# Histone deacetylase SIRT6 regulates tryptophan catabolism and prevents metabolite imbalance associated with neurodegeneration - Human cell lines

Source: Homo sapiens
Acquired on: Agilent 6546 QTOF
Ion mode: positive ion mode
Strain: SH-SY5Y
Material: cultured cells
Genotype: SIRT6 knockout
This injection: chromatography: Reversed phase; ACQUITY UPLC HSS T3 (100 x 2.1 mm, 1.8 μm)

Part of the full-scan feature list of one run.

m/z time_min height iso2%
985.972 9.03 4.4e4 -
941.156 9.03 3.2e4 -
863.019 9.03 3.2e4 -
900.715 9.03 2.7e4 -
985.876 9.03 2.4e4 -
171.101 9.05 8.4e4 -
941.292 9.05 5.8e4 33
941.520 9.05 5.6e4 32
900.498 9.05 5.2e4 -
900.585 9.05 4.6e4 -
986.354 9.05 4.0e4 -
986.402 9.05 3.7e4 -
941.611 9.05 3.5e4 -
863.060 9.05 3.4e4 -
987.210 9.05 3.2e4 -
863.103 9.05 3.2e4 -
330.227 9.05 3.1e4 -
900.280 9.05 3.0e4 -
986.449 9.05 2.7e4 -
987.257 9.05 2.4e4 -
941.063 9.05 2.0e4 -
941.383 9.07 6.6e4 -
257.136 9.07 6.1e4 -
941.429 9.07 6.1e4 -
941.475 9.07 6.1e4 -
900.366 9.07 4.6e4 -
900.627 9.07 4.2e4 -
900.672 9.07 3.6e4 -
942.202 9.07 3.0e4 -
901.410 9.07 2.1e4 -
900.758 9.07 2.1e4 -
828.418 9.07 2.0e4 -
986.971 9.07 1.8e4 -
828.578 9.07 1.8e4 -
828.458 9.07 1.8e4 -
994.496 9.07 1.7e4 -
570.349 9.09 7.0e4 -
941.247 9.09 5.2e4 -
862.935 9.09 3.6e4 -
987.114 9.09 2.9e4 -
862.854 9.09 2.6e4 -
795.764 9.09 2.3e4 -
900.236 9.09 2.2e4 -
943.473 9.09 2.1e4 -
937.274 9.09 1.9e4 -
995.171 9.09 1.9e4 -
873.167 9.09 1.8e4 -
884.685 9.11 5.2e4 -
989.062 9.11 5.0e4 -
934.113 9.11 4.6e4 -
992.585 9.11 4.3e4 50
941.201 9.11 4.1e4 -
935.279 9.11 3.3e4 -
942.335 9.11 3.2e4 -
942.108 9.11 3.2e4 -
936.053 9.11 2.9e4 -
934.330 9.11 2.3e4 -
331.208 9.11 2.2e4 -
840.400 9.11 2.0e4 -
863.228 9.11 2.0e4 -
840.552 9.11 2.0e4 -
813.845 9.11 1.9e4 -
934.526 9.11 1.9e4 -
967.590 9.11 1.8e4 -
935.444 9.11 1.8e4 -
778.518 9.11 1.8e4 -
989.205 9.11 1.7e4 -
988.471 9.13 1.3e5 -
933.779 9.13 1.2e5 16
933.723 9.13 1.1e5 -
933.835 9.13 1.1e5 -
988.411 9.13 1.1e5 24
989.941 9.13 1.0e5 21
933.668 9.13 9.5e4 -
933.611 9.13 9.5e4 -
988.942 9.13 8.6e4 -
991.177 9.13 7.2e4 -
988.353 9.13 7.2e4 40
934.002 9.13 7.1e4 37
991.237 9.13 6.5e4 -
934.944 9.13 5.9e4 -
933.556 9.13 5.9e4 -
990.236 9.13 4.9e4 -
935.166 9.13 4.8e4 -
988.296 9.13 4.7e4 97
884.791 9.13 4.6e4 -
884.633 9.13 4.5e4 -
992.408 9.13 4.5e4 46
884.844 9.13 3.8e4 -
884.528 9.13 3.7e4 -
991.471 9.13 3.7e4 57
933.500 9.13 3.5e4 -
862.894 9.13 3.4e4 -
884.896 9.13 3.2e4 -
991.587 9.13 3.0e4 -
992.701 9.13 2.9e4 55
993.819 9.13 2.6e4 -
993.937 9.13 2.6e4 -
993.879 9.13 2.5e4 -
994.470 9.13 2.4e4 -
993.996 9.13 2.2e4 -
995.053 9.13 2.1e4 -
813.863 9.13 2.0e4 -
832.785 9.13 1.9e4 -
813.903 9.13 1.9e4 -
992.877 9.13 1.8e4 -
873.204 9.13 1.8e4 -
901.366 9.13 1.8e4 -
937.496 9.13 1.8e4 -
840.451 9.13 1.7e4 -
990.000 9.15 1.1e5 20
988.883 9.15 1.1e5 31
990.059 9.15 8.9e4 32
990.117 9.15 8.6e4 34
989.002 9.15 6.8e4 -
991.296 9.15 6.8e4 -
990.176 9.15 6.5e4 -
934.889 9.15 5.4e4 -
934.057 9.15 5.3e4 -
991.352 9.15 5.2e4 41
884.738 9.15 5.1e4 -
935.111 9.15 5.0e4 -
900.541 9.15 5.0e4 -
884.581 9.15 4.5e4 -
989.118 9.15 3.9e4 -
991.410 9.15 3.8e4 -
992.527 9.15 3.5e4 59
933.445 9.15 3.4e4 -
936.220 9.15 3.4e4 -
936.278 9.15 3.2e4 -
884.949 9.15 3.1e4 -
895.046 9.15 3.0e4 -
936.333 9.15 2.9e4 -
991.527 9.15 2.9e4 -
941.109 9.15 2.9e4 -
884.474 9.15 2.5e4 -
988.238 9.15 2.5e4 -
895.241 9.15 2.4e4 -
885.999 9.15 2.4e4 -
936.388 9.15 2.4e4 -
968.718 9.15 2.3e4 -
993.761 9.15 2.3e4 -
992.820 9.15 2.2e4 -
935.333 9.15 2.2e4 -
937.444 9.15 2.2e4 -
832.763 9.15 2.2e4 -
873.315 9.15 2.2e4 -
873.377 9.15 2.1e4 -
885.000 9.15 2.1e4 -
852.569 9.15 2.0e4 -
813.733 9.15 2.0e4 -
988.162 9.15 1.8e4 -
996.347 9.15 1.7e4 -
197.115 9.17 1.3e5 -
258.242 9.17 7.7e4 -
992.642 9.17 2.9e4 -
832.690 9.17 2.5e4 -
895.275 9.17 2.2e4 -
873.290 9.17 2.2e4 -
930.169 9.17 2.0e4 -
862.976 9.19 3.6e4 -
934.169 9.19 2.9e4 -
942.245 9.19 2.8e4 -
895.007 9.19 2.5e4 -
942.566 9.19 2.1e4 -
942.050 9.19 2.1e4 -
994.483 9.19 1.9e4 -
269.136 9.21 4.1e4 -
895.123 9.21 2.8e4 -
832.677 9.21 2.6e4 -
968.008 9.21 2.4e4 -
968.258 9.21 2.4e4 -
861.195 9.21 2.1e4 -
894.317 9.21 2.1e4 -
830.009 9.21 2.1e4 -
943.425 9.21 1.9e4 -
968.050 9.24 3.0e4 -
968.091 9.24 2.9e4 -
968.800 9.24 2.8e4 -
929.328 9.24 2.7e4 -
929.409 9.24 2.7e4 -
860.675 9.24 2.6e4 -
860.714 9.24 2.6e4 -
893.662 9.24 2.6e4 -
860.564 9.24 2.5e4 -
895.200 9.24 2.5e4 -
967.966 9.24 2.5e4 -
929.488 9.24 2.5e4 -
929.289 9.24 2.4e4 -
893.586 9.24 2.4e4 -
832.716 9.24 2.3e4 -
861.305 9.24 2.2e4 -
830.188 9.24 2.2e4 -
852.519 9.24 2.2e4 -
930.050 9.24 2.1e4 -
829.901 9.24 2.0e4 -
860.751 9.24 2.0e4 -
930.252 9.24 2.0e4 -
893.817 9.24 2.0e4 -
860.787 9.24 1.9e4 -
